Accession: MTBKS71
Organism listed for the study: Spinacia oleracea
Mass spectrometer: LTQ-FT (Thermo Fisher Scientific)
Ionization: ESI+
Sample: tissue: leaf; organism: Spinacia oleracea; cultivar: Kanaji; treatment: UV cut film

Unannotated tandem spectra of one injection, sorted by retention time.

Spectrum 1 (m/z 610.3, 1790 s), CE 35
Peak m/z	abundance
448.2	100.0
397.2	91.7
577.2	25.8
398.2	25.2
449.1	20.1
195.1	18.9
365.2	13.3
436.2	11.0
368.3	9.7
236.1	9.3
578.3	7.9
366.2	4.7
224.2	3.5
434.3	3.1

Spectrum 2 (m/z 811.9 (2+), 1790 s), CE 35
Peak m/z	abundance
736.8	100.0
680.2	68.3
737.5	51.1
681.0	37.5
666.6	27.1
1165.5	23.6
722.9	22.5
1222.5	14.7
788.3	14.4
789.0	12.1
793.5	12.1
1166.4	10.7
1066.5	9.2
1164.5	8.9

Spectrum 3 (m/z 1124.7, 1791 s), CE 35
Peak m/z	abundance
1066.6	100.0
1065.6	42.2
1106.6	27.9
1105.5	11.1
995.6	8.6
1067.6	5.9
1038.5	5.5
994.5	3.8
864.5	3.7
1096.7	3.7

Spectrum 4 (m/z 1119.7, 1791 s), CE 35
Peak m/z	abundance
436.4	100.0
1065.4	90.7
1011.6	50.6
977.5	36.4

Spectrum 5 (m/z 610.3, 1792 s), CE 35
Peak m/z	abundance
448.2	100.0
397.2	99.5
449.2	27.9
398.2	27.7
577.2	26.9
195.1	18.5
365.2	15.9
436.2	12.5
368.1	11.5
236.3	8.5
578.2	7.9
366.2	6.1
174.2	3.5
369.2	3.3

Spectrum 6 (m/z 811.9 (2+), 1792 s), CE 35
Peak m/z	abundance
736.8	100.0
680.2	65.6
737.4	58.0
681.0	37.7
723.0	26.6
1165.5	25.2
666.6	23.7
1222.5	13.9
788.3	13.0
789.0	11.6
1164.5	11.6
793.7	11.3
1066.5	11.2
1166.5	11.1

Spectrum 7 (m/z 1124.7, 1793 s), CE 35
Peak m/z	abundance
1066.6	100.0
1065.6	33.3
1106.6	25.1
1105.7	8.6
995.6	8.3
1067.6	6.9
1038.6	6.0
864.5	4.2
994.6	4.0
1096.6	3.2

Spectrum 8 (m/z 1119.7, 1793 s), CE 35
Peak m/z	abundance
1062.3	100.0
655.4	16.6
929.3	10.3
597.4	8.9

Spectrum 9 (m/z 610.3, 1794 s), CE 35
Peak m/z	abundance
448.2	100.0
397.2	97.4
398.2	23.8
577.2	22.5
449.3	20.3
195.2	16.6
365.2	13.9
436.1	12.1
368.2	9.2
236.2	9.1
578.4	7.6
366.2	4.7
174.2	3.5
224.2	3.2

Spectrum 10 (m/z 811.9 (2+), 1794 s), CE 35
Peak m/z	abundance
736.9	100.0
680.2	45.1
681.0	22.8
1165.5	20.2
666.3	18.2
722.8	14.2
1222.5	10.6
788.3	9.2
1166.5	8.1
789.0	7.4
1066.4	6.9
1164.4	6.7
728.1	6.4
667.0	6.1

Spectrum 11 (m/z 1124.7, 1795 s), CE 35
Peak m/z	abundance
1066.6	100.0
1065.7	35.5
1106.6	29.2
995.6	10.0
1038.6	6.4
1067.7	6.3
1105.6	5.4
1096.5	3.9
864.4	3.7
949.7	3.4

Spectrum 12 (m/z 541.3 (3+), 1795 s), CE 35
Peak m/z	abundance
736.8	100.0
737.4	16.5
491.5	13.8
509.9	9.0
680.1	7.8
497.5	5.4
526.0	4.7
454.0	3.7
498.2	3.7

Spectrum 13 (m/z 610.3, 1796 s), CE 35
Peak m/z	abundance
448.1	100.0
397.2	90.2
577.2	22.1
449.2	21.3
398.3	19.0
195.1	18.9
436.1	13.9
365.2	13.0
368.1	10.7
236.2	9.5
578.4	7.2
366.3	4.4
174.1	3.9
592.2	3.2

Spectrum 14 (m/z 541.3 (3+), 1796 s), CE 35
Peak m/z	abundance
736.7	100.0
737.4	23.0
491.4	10.3
498.1	7.6
525.7	7.2
680.2	6.5
510.0	5.6
626.4	3.2

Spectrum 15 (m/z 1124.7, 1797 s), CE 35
Peak m/z	abundance
1066.6	100.0
1065.6	59.5
1106.6	26.2
1105.5	15.6
995.5	9.6
1038.6	5.2
994.5	5.1
1067.6	5.0
863.4	3.6
1037.6	3.5
864.5	3.4

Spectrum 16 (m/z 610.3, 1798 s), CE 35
Peak m/z	abundance
397.2	100.0
448.2	92.8
577.2	22.9
398.2	21.0
449.2	19.8
195.2	17.7
436.1	14.5
365.2	14.3
368.1	9.3
578.3	8.9
236.1	8.6
366.2	4.6

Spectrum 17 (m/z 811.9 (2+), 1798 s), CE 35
Peak m/z	abundance
736.7	100.0
680.2	68.4
737.5	56.5
681.0	37.5
1165.5	29.5
788.5	24.1
666.3	21.1
722.8	18.5
1166.5	14.0
723.5	12.8
1164.5	12.8
1222.5	11.7
667.0	11.6
794.1	10.9

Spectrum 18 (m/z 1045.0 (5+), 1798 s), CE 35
Peak m/z	abundance
1139.9	100.0
1017.3	93.0
1311.4	77.1
1138.8	73.7
1090.7	71.1
1206.7	54.6
1187.8	51.2
801.6	50.3
866.8	49.8
980.9	48.2
1189.7	48.1
829.9	41.3
1328.2	40.3
1013.6	39.5

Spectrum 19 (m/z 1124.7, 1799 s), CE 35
Peak m/z	abundance
1066.6	100.0
1065.6	74.1
1106.6	25.2
1105.6	15.9
994.6	7.5
995.6	6.9
1067.7	6.0
1038.6	5.6
1037.6	3.5
864.4	3.3
863.4	3.2

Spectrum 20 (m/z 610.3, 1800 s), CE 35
Peak m/z	abundance
448.2	100.0
397.2	93.9
398.2	26.7
577.2	23.8
449.2	23.7
195.1	17.4
365.3	13.4
436.2	10.8
368.2	10.3
236.2	9.4
578.2	9.1
366.3	5.5
174.1	3.6
434.2	3.6

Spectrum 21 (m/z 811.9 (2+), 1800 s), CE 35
Peak m/z	abundance
736.7	100.0
680.2	64.6
737.4	53.3
681.0	36.1
666.3	24.0
1165.5	22.9
722.8	20.8
1222.5	12.3
1164.6	12.0
789.1	11.9
788.3	11.8
793.9	11.1
667.0	10.5
1166.5	10.3

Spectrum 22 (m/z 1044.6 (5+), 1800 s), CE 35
Peak m/z	abundance
1311.3	100.0
830.0	86.4
1207.0	80.2
1282.7	74.9
1090.7	74.4
1014.1	73.6
1188.1	72.6
1140.2	72.2
1312.3	70.8
1139.2	70.4
1283.5	65.8
886.0	54.1
1017.4	52.5
981.5	49.0

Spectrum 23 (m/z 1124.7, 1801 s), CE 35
Peak m/z	abundance
1066.5	100.0
1065.5	42.6
1106.6	27.6
1105.6	10.3
995.5	8.6
1038.7	5.8
1067.5	5.8
994.5	5.3
864.5	3.9
1096.6	3.6

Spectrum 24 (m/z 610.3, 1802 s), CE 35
Peak m/z	abundance
448.2	100.0
397.2	99.7
398.2	24.4
449.2	23.1
577.2	21.0
195.2	18.2
436.2	13.0
365.2	13.0
368.2	9.8
578.2	9.7
236.2	9.0
366.2	4.6
174.3	3.3
437.3	3.1

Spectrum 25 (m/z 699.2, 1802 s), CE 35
Peak m/z	abundance
347.1	100.0
353.1	13.3
260.1	8.0
331.1	5.6
314.2	4.3
332.2	4.1

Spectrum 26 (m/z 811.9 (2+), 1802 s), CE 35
Peak m/z	abundance
736.7	100.0
680.2	70.2
737.5	62.5
680.9	33.8
788.5	26.3
1165.4	25.8
666.2	24.9
722.8	21.0
1166.5	13.9
1222.6	13.8
793.7	12.6
667.0	12.5
1066.4	12.1
1164.4	11.5

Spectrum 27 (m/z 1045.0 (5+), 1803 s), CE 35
Peak m/z	abundance
1311.3	100.0
1187.7	87.0
1138.8	76.7
980.9	61.6
1016.9	59.6
1090.6	55.3
886.1	52.1
1140.0	51.4
903.7	51.2
1063.2	48.0
830.2	47.9
1206.6	40.7
801.5	40.6
1272.7	39.8

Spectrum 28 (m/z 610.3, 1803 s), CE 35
Peak m/z	abundance
448.2	100.0
397.2	98.2
398.2	22.6
577.2	21.7
449.2	20.8
195.1	17.2
365.2	13.2
436.1	12.3
368.2	9.4
236.1	9.3
578.3	8.1
366.3	4.4

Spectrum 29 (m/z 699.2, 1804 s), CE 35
Peak m/z	abundance
347.1	100.0
353.0	12.7
260.0	9.3
331.1	6.2
314.1	4.9
332.1	3.2

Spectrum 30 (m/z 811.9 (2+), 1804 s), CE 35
Peak m/z	abundance
737.0	100.0
680.6	53.7
1165.5	18.0
788.5	17.2
679.9	16.7
666.2	16.3
722.8	12.9
1222.5	10.9
737.9	9.7
1164.4	9.4
723.5	8.3
1166.5	8.3
1066.5	7.3
666.8	7.1

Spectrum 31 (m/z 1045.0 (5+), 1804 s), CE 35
Peak m/z	abundance
1311.4	100.0
1140.3	83.2
1139.1	71.1
1014.3	65.0
1187.9	61.8
1312.1	57.1
830.1	48.1
1282.3	45.2
1326.7	45.1
1063.5	42.7
1272.8	41.7
981.1	41.0
1413.5	40.8
1017.6	40.4

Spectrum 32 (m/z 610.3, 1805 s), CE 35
Peak m/z	abundance
448.2	100.0
397.2	94.5
577.2	25.4
398.2	22.9
449.3	22.9
195.2	18.7
436.1	13.4
365.2	12.9
368.2	11.5
578.2	9.1
236.1	8.6
366.2	5.9
224.2	3.4
174.2	3.2

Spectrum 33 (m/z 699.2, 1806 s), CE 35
Peak m/z	abundance
347.1	100.0
353.1	13.7
260.1	9.9
331.1	6.6
314.1	4.7
332.1	4.0

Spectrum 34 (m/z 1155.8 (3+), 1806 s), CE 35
Peak m/z	abundance
1123.0	100.0
1117.1	47.1
1093.5	43.2
1501.7	41.6
1107.9	38.8
1135.6	33.0
1111.2	24.3
1113.6	20.9
1090.1	18.4
1394.7	15.4
1078.4	14.8
1102.9	14.7
1523.9	13.1
1126.8	12.5

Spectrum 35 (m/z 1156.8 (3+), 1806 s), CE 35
Peak m/z	abundance
1123.2	100.0
1117.1	35.9
1093.9	34.2
1135.3	27.7
1126.9	26.8
1126.2	21.7
1117.8	20.6
1502.4	20.5
1092.9	20.2
1114.0	17.3
1501.6	14.8
1111.4	13.6
1120.7	12.6
1075.5	11.5

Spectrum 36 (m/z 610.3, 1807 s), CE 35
Peak m/z	abundance
448.2	100.0
397.2	98.2
577.2	22.9
449.2	22.4
398.2	22.3
195.1	16.6
365.3	13.5
368.2	11.4
436.2	11.1
236.1	10.4
578.3	8.6
366.3	4.3
592.2	3.7
224.2	3.5

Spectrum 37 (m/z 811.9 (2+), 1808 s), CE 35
Peak m/z	abundance
736.8	100.0
737.4	69.9
680.2	67.6
681.0	38.7
666.5	29.4
723.0	28.6
788.6	25.7
1165.5	23.6
1166.5	14.1
793.7	14.1
1222.5	14.0
1066.5	12.6
728.1	11.9
1164.5	11.9

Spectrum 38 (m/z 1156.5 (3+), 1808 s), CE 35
Peak m/z	abundance
1122.8	100.0
1117.1	75.3
1126.3	70.8
1093.4	65.5
1502.2	56.6
1087.7	53.1
1120.6	51.3
1107.7	39.4
1135.3	38.3
1117.9	35.8
1111.2	35.4
1123.5	34.3
1078.6	32.1
1083.9	31.7

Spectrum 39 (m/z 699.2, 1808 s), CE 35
Peak m/z	abundance
347.1	100.0
353.0	14.2
260.0	9.5
331.1	6.9
314.0	5.7
332.1	4.2
335.1	3.1

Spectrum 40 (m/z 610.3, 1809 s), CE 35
Peak m/z	abundance
397.2	100.0
448.2	98.9
398.2	22.9
449.3	21.8
577.2	21.3
195.1	17.9
368.1	13.3
365.2	13.0
436.2	11.4
236.2	10.0
578.3	8.6
366.2	4.8
592.3	3.4
174.1	3.2

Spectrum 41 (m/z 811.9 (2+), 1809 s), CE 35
Peak m/z	abundance
736.7	100.0
680.2	74.2
737.5	50.0
680.9	34.1
666.4	29.2
1165.5	26.7
788.5	26.4
723.0	21.2
1222.6	16.2
793.7	13.3
1166.5	12.6
1066.4	12.2
1164.5	11.5
1221.7	8.1

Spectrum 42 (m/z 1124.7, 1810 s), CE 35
Peak m/z	abundance
1066.6	100.0
1065.7	36.6
1106.6	24.9
995.5	8.4
1105.6	7.4
1067.6	7.2
1038.6	5.8
1096.6	3.5
864.4	3.2

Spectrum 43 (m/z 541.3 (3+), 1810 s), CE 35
Peak m/z	abundance
736.7	100.0
491.5	13.5
737.5	13.5
509.9	9.0
680.1	7.5
525.9	4.4

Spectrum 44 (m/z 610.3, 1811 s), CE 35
Peak m/z	abundance
448.2	100.0
397.2	94.5
398.3	28.2
449.2	27.6
577.2	19.4
195.1	17.9
436.1	13.4
365.2	13.0
236.2	10.7
578.3	10.4
368.1	10.3
366.2	4.0
174.1	3.9
434.2	3.4

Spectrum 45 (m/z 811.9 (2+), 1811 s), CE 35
Peak m/z	abundance
736.8	100.0
680.5	62.3
737.5	40.4
1165.5	22.9
666.2	21.3
679.9	20.8
722.7	14.9
788.3	13.6
1222.5	11.5
793.7	11.2
681.4	9.9
1166.5	9.5
1164.4	8.7
1066.4	8.7

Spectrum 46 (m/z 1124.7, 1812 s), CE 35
Peak m/z	abundance
1066.6	100.0
1065.7	37.2
1106.6	26.8
995.5	9.3
1067.6	8.3
1038.5	7.5
1105.7	6.8
994.5	4.1
1096.6	4.1
864.5	3.5

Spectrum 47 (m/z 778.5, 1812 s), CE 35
Peak m/z	abundance
760.4	100.0
511.0	68.6
728.6	43.7
732.1	33.3
703.3	28.4
357.2	26.4
693.9	26.1
593.3	25.2
655.2	17.0
735.3	15.9
299.2	15.8
399.4	9.5

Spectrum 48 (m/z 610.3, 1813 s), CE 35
Peak m/z	abundance
448.2	100.0
397.2	95.9
398.2	24.6
449.2	22.6
577.2	22.2
195.1	20.3
365.2	13.8
436.0	12.8
368.1	12.6
236.2	8.7
578.3	7.0
366.3	4.2
174.2	3.6
369.1	3.4

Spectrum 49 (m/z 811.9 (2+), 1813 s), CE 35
Peak m/z	abundance
736.7	100.0
680.2	69.3
737.5	50.8
1165.5	27.1
681.0	26.2
666.2	21.9
788.5	17.9
722.7	16.6
1164.5	10.9
1222.5	10.8
666.9	10.6
1066.4	10.2
723.5	9.8
794.2	9.6

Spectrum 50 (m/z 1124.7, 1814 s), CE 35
Peak m/z	abundance
1066.6	100.0
1065.7	41.4
1106.6	30.5
995.6	9.3
1105.7	8.7
1038.6	7.5
1067.7	6.9
864.4	4.0
1096.6	3.9
994.4	3.8

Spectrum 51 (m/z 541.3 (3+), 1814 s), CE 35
Peak m/z	abundance
736.7	100.0
509.8	12.9
491.5	11.3
680.1	8.1
737.3	7.3
526.0	4.5
497.7	3.9
482.0	3.6

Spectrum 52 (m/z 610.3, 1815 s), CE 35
Peak m/z	abundance
397.2	100.0
448.2	95.5
577.2	22.6
449.2	20.6
398.3	20.4
195.1	16.5
365.2	14.5
436.1	13.0
368.2	11.6
236.1	9.2
578.2	6.3
366.3	4.4
437.2	3.0
592.4	3.0

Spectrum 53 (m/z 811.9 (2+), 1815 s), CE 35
Peak m/z	abundance
736.7	100.0
680.2	65.7
737.4	54.5
681.0	35.4
723.0	27.7
1165.5	25.8
666.2	24.5
788.4	14.8
1222.5	11.9
1166.4	11.1
793.7	10.9
1164.5	10.2
1066.4	9.9
789.0	9.5

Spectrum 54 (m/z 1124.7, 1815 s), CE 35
Peak m/z	abundance
1066.6	100.0
1065.6	43.2
1106.6	25.8
1105.8	9.0
995.5	8.5
1038.6	6.6
1067.6	6.3
864.5	4.0
994.5	3.7
1096.6	3.1

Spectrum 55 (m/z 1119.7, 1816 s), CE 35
Peak m/z	abundance
799.3	100.0
636.4	47.9

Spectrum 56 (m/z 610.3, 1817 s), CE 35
Peak m/z	abundance
448.2	100.0
397.2	97.5
398.2	25.6
577.3	23.6
449.2	20.8
195.1	15.5
436.1	13.1
365.2	12.2
368.2	11.1
236.1	9.1
578.3	7.5
366.2	6.2
224.2	3.4
434.2	3.0

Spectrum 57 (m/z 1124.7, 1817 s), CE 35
Peak m/z	abundance
1066.6	100.0
1065.7	40.4
1106.6	29.0
995.5	8.9
1105.7	8.0
1067.7	6.9
1038.6	6.2
994.5	4.0
864.4	3.6
1096.6	3.4

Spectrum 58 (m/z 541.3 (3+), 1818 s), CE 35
Peak m/z	abundance
736.9	100.0
736.2	25.6
491.4	12.4
509.6	8.7
680.1	8.4
497.9	5.3
525.9	4.2

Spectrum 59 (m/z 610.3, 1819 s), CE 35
Peak m/z	abundance
397.2	100.0
448.2	99.4
577.2	25.7
398.2	24.9
449.2	21.5
195.2	15.8
365.2	14.5
436.1	11.4
368.2	10.0
578.2	8.7
236.2	8.3
366.3	5.1
434.2	3.4
592.3	3.3

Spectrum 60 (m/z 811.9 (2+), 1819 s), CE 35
Peak m/z	abundance
737.0	100.0
680.2	53.8
681.0	21.4
788.6	18.8
1165.5	14.9
722.8	14.0
666.2	13.4
1222.5	9.9
737.9	9.1
1164.6	9.0
723.5	8.7
793.6	8.6
666.9	8.3
1166.6	8.1
